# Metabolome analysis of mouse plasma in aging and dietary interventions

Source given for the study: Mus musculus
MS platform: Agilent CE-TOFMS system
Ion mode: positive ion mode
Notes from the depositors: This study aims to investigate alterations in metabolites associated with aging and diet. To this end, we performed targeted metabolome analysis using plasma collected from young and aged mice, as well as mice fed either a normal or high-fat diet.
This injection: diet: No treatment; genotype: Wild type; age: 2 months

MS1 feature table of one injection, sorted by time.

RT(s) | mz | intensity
835 | 385.291 | 2.6e3
836 | 87.080 | 2.7e3
837 | 66.230 | 8.2e3
838 | 66.277 | 7.3e3
838 | 67.191 | 3.4e3
840 | 67.166 | 3.7e3
840 | 295.154 | 2.8e3
840 | 67.399 | 2.6e3
842 | 147.041 | 2.5e3
844 | 65.972 | 9.7e3
844 | 68.015 | 4.0e3
844 | 64.019 | 2.9e3
844 | 107.069 | 3.8e3
845 | 66.230 | 8.4e3
847 | 66.206 | 9.6e3
847 | 153.031 | 6.7e3
848 | 66.926 | 3.4e3
848 | 66.507 | 5.2e3
849 | 66.771 | 4.0e3
849 | 66.903 | 3.5e3
849 | 112.039 | 3.5e3
852 | 135.023 | 2.5e3
852 | 66.390 | 6.5e3
852 | 107.072 | 3.7e3
852 | 87.080 | 2.7e3
853 | 153.035 | 6.3e3
853 | 425.213 | 6.2e3
854 | 65.977 | 9.2e3
856 | 66.794 | 4.0e3
858 | 267.229 | 2.5e3
859 | 116.996 | 5.0e3
860 | 182.033 | 3.2e3
860 | 64.980 | 2.7e3
860 | 75.080 | 5.8e3
860 | 66.733 | 4.3e3
862 | 151.095 | 4.0e3
863 | 66.029 | 8.9e3
863 | 107.069 | 4.0e3
864 | 391.344 | 2.7e3
864 | 385.298 | 2.6e3
864 | 68.997 | 6.0e3
865 | 413.323 | 3.7e3
865 | 297.238 | 2.6e3
866 | 66.319 | 6.8e3
866 | 68.023 | 4.3e3
866 | 153.030 | 7.5e3
866 | 135.027 | 3.5e3
866 | 93.049 | 3.3e3
866 | 84.962 | 3.2e3
867 | 67.332 | 2.6e3
868 | 65.930 | 1.0e4
868 | 83.149 | 2.7e3
869 | 243.188 | 2.7e3
869 | 67.351 | 2.6e3
870 | 65.968 | 9.4e3
870 | 64.956 | 2.6e3
871 | 425.219 | 7.0e3
871 | 67.252 | 2.9e3
872 | 55.037 | 1.0e4
872 | 93.053 | 3.1e3
872 | 182.033 | 2.9e3
872 | 184.170 | 3.6e3
873 | 243.188 | 2.7e3
874 | 165.005 | 2.5e3
876 | 66.484 | 5.6e3
876 | 135.023 | 3.3e3
878 | 203.085 | 2.6e3
879 | 202.480 | 4.0e3
881 | 69.000 | 4.7e3
881 | 93.051 | 3.2e3
882 | 116.991 | 6.8e3
882 | 165.063 | 6.0e3
882 | 162.991 | 5.5e3
882 | 182.033 | 3.0e3
883 | 66.728 | 4.1e3
883 | 84.961 | 3.3e3
883 | 67.304 | 2.6e3
884 | 87.081 | 2.7e3
886 | 66.314 | 7.0e3
887 | 65.888 | 1.1e4
887 | 67.332 | 2.7e3
890 | 151.095 | 4.6e3
890 | 66.676 | 4.3e3
890 | 107.069 | 3.8e3
890 | 68.997 | 5.3e3
890 | 68.018 | 4.0e3
890 | 67.026 | 3.2e3
892 | 311.254 | 4.8e3
892 | 116.986 | 4.9e3
893 | 153.035 | 5.6e3
893 | 66.889 | 3.3e3
894 | 66.823 | 3.7e3
894 | 267.228 | 2.5e3
895 | 55.037 | 1.1e4
895 | 67.162 | 3.5e3
896 | 425.213 | 6.4e3
896 | 66.596 | 4.7e3
896 | 67.002 | 3.2e3
896 | 107.072 | 3.6e3
896 | 385.291 | 2.7e3
896 | 67.389 | 2.6e3
897 | 66.028 | 8.8e3
897 | 66.757 | 4.0e3
898 | 67.194 | 3.5e3
898 | 67.266 | 3.1e3
898 | 68.080 | 2.7e3
901 | 66.662 | 4.5e3
901 | 66.747 | 4.0e3
901 | 135.027 | 3.5e3
902 | 116.991 | 5.9e3
902 | 183.211 | 2.6e3
904 | 153.035 | 6.2e3
904 | 425.219 | 6.8e3
904 | 66.921 | 3.6e3
905 | 216.197 | 3.9e3
905 | 297.245 | 2.8e3
906 | 68.022 | 4.0e3
906 | 232.155 | 3.0e3
907 | 64.017 | 3.5e3
908 | 425.213 | 6.3e3
908 | 68.997 | 5.3e3
908 | 65.953 | 9.8e3
909 | 66.742 | 4.1e3
910 | 107.069 | 4.0e3
910 | 67.257 | 2.8e3
910 | 68.021 | 4.2e3
911 | 104.071 | 5.4e3
911 | 162.995 | 3.0e3
912 | 66.785 | 4.0e3
912 | 67.342 | 2.6e3
912 | 182.033 | 3.1e3
912 | 68.074 | 2.6e3
913 | 66.333 | 6.8e3
914 | 251.073 | 3.3e3
914 | 93.053 | 3.5e3
914 | 125.039 | 3.1e3
914 | 244.098 | 2.8e3
915 | 97.202 | 2.8e3
918 | 66.540 | 5.1e3
918 | 66.832 | 3.8e3
918 | 151.095 | 4.1e3
918 | 87.079 | 2.7e3
920 | 116.986 | 5.4e3
920 | 165.063 | 5.9e3
921 | 67.030 | 3.0e3
923 | 66.484 | 5.3e3
923 | 66.695 | 4.5e3
923 | 107.072 | 4.0e3
923 | 67.238 | 3.0e3
924 | 93.049 | 3.4e3
925 | 297.239 | 2.9e3
926 | 97.171 | 6.5e3
926 | 116.997 | 4.7e3
926 | 66.790 | 3.9e3
926 | 83.149 | 2.8e3
927 | 67.026 | 3.3e3
928 | 135.027 | 2.6e3
928 | 425.219 | 6.3e3
930 | 66.314 | 7.0e3
930 | 66.997 | 3.1e3
933 | 67.314 | 2.8e3
934 | 151.089 | 4.2e3
934 | 66.988 | 3.4e3
934 | 425.213 | 6.7e3
934 | 151.095 | 4.1e3
934 | 66.851 | 3.6e3
936 | 147.041 | 2.6e3
937 | 66.230 | 8.3e3
937 | 68.068 | 2.8e3
938 | 65.869 | 1.1e4
938 | 66.352 | 6.4e3
938 | 153.031 | 7.1e3
938 | 162.991 | 5.2e3
938 | 182.033 | 2.9e3
938 | 84.962 | 2.8e3
938 | 111.991 | 2.6e3
939 | 66.437 | 5.7e3
940 | 68.017 | 4.2e3
940 | 377.330 | 3.1e3
940 | 67.351 | 2.6e3
942 | 66.526 | 5.0e3
942 | 66.559 | 4.9e3
943 | 66.277 | 7.3e3
943 | 246.210 | 4.4e3
943 | 240.145 | 4.1e3
944 | 66.889 | 3.4e3
944 | 93.052 | 3.1e3
945 | 153.035 | 6.0e3
946 | 66.024 | 9.2e3
947 | 66.390 | 6.3e3
947 | 66.422 | 5.7e3
948 | 83.149 | 2.7e3
950 | 252.180 | 9.2e3
950 | 72.081 | 8.1e3
950 | 140.071 | 3.2e3
950 | 68.071 | 2.8e3
952 | 66.019 | 8.7e3
952 | 87.081 | 2.7e3
952 | 66.940 | 3.2e3
953 | 75.080 | 5.8e3
